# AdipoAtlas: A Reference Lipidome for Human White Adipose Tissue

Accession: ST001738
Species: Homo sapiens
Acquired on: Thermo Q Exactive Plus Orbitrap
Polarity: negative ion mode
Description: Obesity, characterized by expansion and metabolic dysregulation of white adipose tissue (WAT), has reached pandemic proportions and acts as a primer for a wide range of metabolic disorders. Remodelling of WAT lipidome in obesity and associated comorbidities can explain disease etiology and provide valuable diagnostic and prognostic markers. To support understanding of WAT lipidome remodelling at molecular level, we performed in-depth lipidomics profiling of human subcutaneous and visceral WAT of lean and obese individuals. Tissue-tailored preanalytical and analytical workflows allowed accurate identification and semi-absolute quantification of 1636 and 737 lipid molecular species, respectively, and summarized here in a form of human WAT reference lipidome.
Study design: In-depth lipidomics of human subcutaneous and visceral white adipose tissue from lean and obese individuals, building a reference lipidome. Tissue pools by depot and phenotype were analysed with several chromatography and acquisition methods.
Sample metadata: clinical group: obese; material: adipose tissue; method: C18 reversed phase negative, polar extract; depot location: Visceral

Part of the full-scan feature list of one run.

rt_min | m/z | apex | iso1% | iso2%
27.61 | 198.803 | 2.8e6 | - | -
27.61 | 146.961 | 1.5e6 | - | -
27.61 | 212.075 | 1.4e6 | - | -
27.61 | 100.905 | 1.2e6 | - | -
27.62 | 434.872 | 2.1e6 | 8 | 2
27.66 | 162.844 | 2.5e6 | - | -
27.66 | 164.842 | 2.0e6 | - | -
27.67 | 108.935 | 3.6e6 | - | -
27.67 | 110.934 | 1.8e6 | - | -
27.68 | 212.075 | 1.4e6 | - | -
27.68 | 206.834 | 1.2e6 | - | -
27.69 | 174.871 | 1.4e6 | 2 | -
27.70 | 110.934 | 2.0e6 | - | -
27.70 | 172.873 | 1.5e6 | - | -
27.70 | 128.883 | 1.4e6 | - | -
27.73 | 108.935 | 4.1e6 | 2 | 49
27.73 | 130.881 | 1.3e6 | - | -
27.74 | 172.873 | 1.5e6 | 2 | -
27.74 | 108.935 | 4.0e6 | - | -
27.82 | 110.934 | 1.7e6 | - | -
28.13 | 132.868 | 1.4e6 | - | -
28.23 | 132.868 | 1.5e6 | - | -
28.24 | 108.935 | 1.3e6 | - | -
28.31 | 174.956 | 3.4e6 | - | -
28.31 | 232.764 | 1.9e6 | - | -
28.37 | 132.868 | 1.7e6 | - | -
28.42 | 212.075 | 1.4e6 | - | -
28.48 | 132.868 | 1.9e6 | - | -
28.52 | 132.868 | 2.0e6 | - | -
28.57 | 234.761 | 1.2e6 | - | -
28.57 | 112.985 | 1.2e6 | - | -
28.60 | 112.985 | 1.2e6 | - | -
28.63 | 132.868 | 2.1e6 | - | -
28.76 | 112.985 | 1.2e6 | - | -
28.84 | 174.956 | 3.1e6 | - | -
28.84 | 132.868 | 2.2e6 | - | -
28.89 | 112.985 | 1.3e6 | - | -
28.97 | 132.868 | 2.2e6 | - | -
29.01 | 112.985 | 1.3e6 | - | -
29.13 | 132.868 | 2.3e6 | - | -
29.30 | 132.868 | 2.2e6 | - | -
29.32 | 112.985 | 1.3e6 | - | -
29.34 | 112.986 | 1.2e6 | - | -
29.37 | 132.868 | 2.1e6 | - | -
29.46 | 132.868 | 2.2e6 | - | -
29.55 | 112.986 | 1.3e6 | - | -
29.63 | 212.075 | 1.3e6 | - | -
29.67 | 132.868 | 2.1e6 | - | -
29.73 | 212.075 | 1.3e6 | - | -
29.79 | 112.986 | 1.3e6 | - | -
29.80 | 212.075 | 1.3e6 | - | -
29.83 | 132.868 | 2.1e6 | - | -
29.90 | 112.986 | 1.3e6 | - | -
29.95 | 132.868 | 2.0e6 | - | -
29.95 | 212.075 | 1.3e6 | - | -
30.01 | 112.986 | 1.3e6 | - | -
30.03 | 112.986 | 1.2e6 | - | -
30.05 | 132.868 | 2.0e6 | - | -
30.10 | 112.986 | 1.3e6 | - | -
30.14 | 132.868 | 2.0e6 | - | -
30.22 | 112.986 | 1.3e6 | - | -
30.23 | 132.868 | 1.9e6 | - | -
30.28 | 112.986 | 1.3e6 | - | -
30.40 | 112.986 | 1.3e6 | - | -
30.47 | 112.986 | 1.3e6 | - | -
30.55 | 132.868 | 2.0e6 | - | -
30.64 | 132.868 | 2.0e6 | - | -
30.68 | 112.986 | 1.3e6 | - | -
30.76 | 132.868 | 2.0e6 | - | -
30.76 | 212.075 | 1.3e6 | - | -
30.81 | 112.986 | 1.3e6 | - | -
30.96 | 132.868 | 1.9e6 | - | -
30.96 | 112.986 | 1.4e6 | - | -
31.00 | 206.973 | 1.2e6 | - | -
31.13 | 132.868 | 1.9e6 | - | -
31.19 | 112.986 | 1.4e6 | - | -
31.29 | 212.075 | 1.3e6 | - | -
31.32 | 212.075 | 1.3e6 | - | -
31.41 | 112.986 | 1.4e6 | - | -
31.41 | 206.973 | 1.2e6 | - | -
31.57 | 112.986 | 1.3e6 | - | -
31.63 | 132.868 | 1.9e6 | - | -
31.67 | 132.868 | 1.8e6 | - | -
31.82 | 212.075 | 1.3e6 | - | -
31.87 | 112.986 | 1.4e6 | - | -
31.89 | 206.973 | 1.2e6 | - | -
31.94 | 132.868 | 1.7e6 | - | -
31.95 | 112.986 | 1.3e6 | - | -
32.02 | 132.868 | 1.7e6 | - | -
32.05 | 132.868 | 1.8e6 | - | -
32.08 | 178.978 | 2.5e6 | - | -
32.09 | 112.986 | 1.3e6 | - | -
32.17 | 112.986 | 1.3e6 | - | -
32.23 | 132.868 | 1.7e6 | - | -
32.35 | 112.986 | 1.3e6 | - | -
32.40 | 112.986 | 1.3e6 | - | -
32.47 | 112.986 | 1.3e6 | - | -
32.48 | 132.868 | 1.8e6 | - | -
32.56 | 112.986 | 1.3e6 | - | -
32.59 | 132.868 | 1.8e6 | - | -
32.63 | 112.986 | 1.3e6 | - | -
32.71 | 132.868 | 1.8e6 | - | -
32.78 | 112.986 | 1.3e6 | - | -
32.85 | 132.868 | 1.8e6 | - | -
32.87 | 112.986 | 1.3e6 | - | -
33.02 | 112.986 | 1.3e6 | - | -
33.05 | 132.868 | 1.7e6 | - | -
33.14 | 132.868 | 1.7e6 | - | -
33.35 | 112.986 | 1.3e6 | - | -
33.38 | 132.868 | 1.7e6 | - | -
33.38 | 112.986 | 1.3e6 | - | -
33.39 | 212.075 | 1.4e6 | - | -
33.54 | 112.985 | 1.4e6 | - | -
33.60 | 112.986 | 1.3e6 | - | -
33.68 | 112.986 | 1.3e6 | - | -
33.75 | 132.868 | 1.7e6 | - | -
33.77 | 132.868 | 1.6e6 | - | -
33.84 | 132.868 | 1.7e6 | - | -
33.85 | 112.986 | 1.3e6 | - | -
33.91 | 132.868 | 1.7e6 | - | -
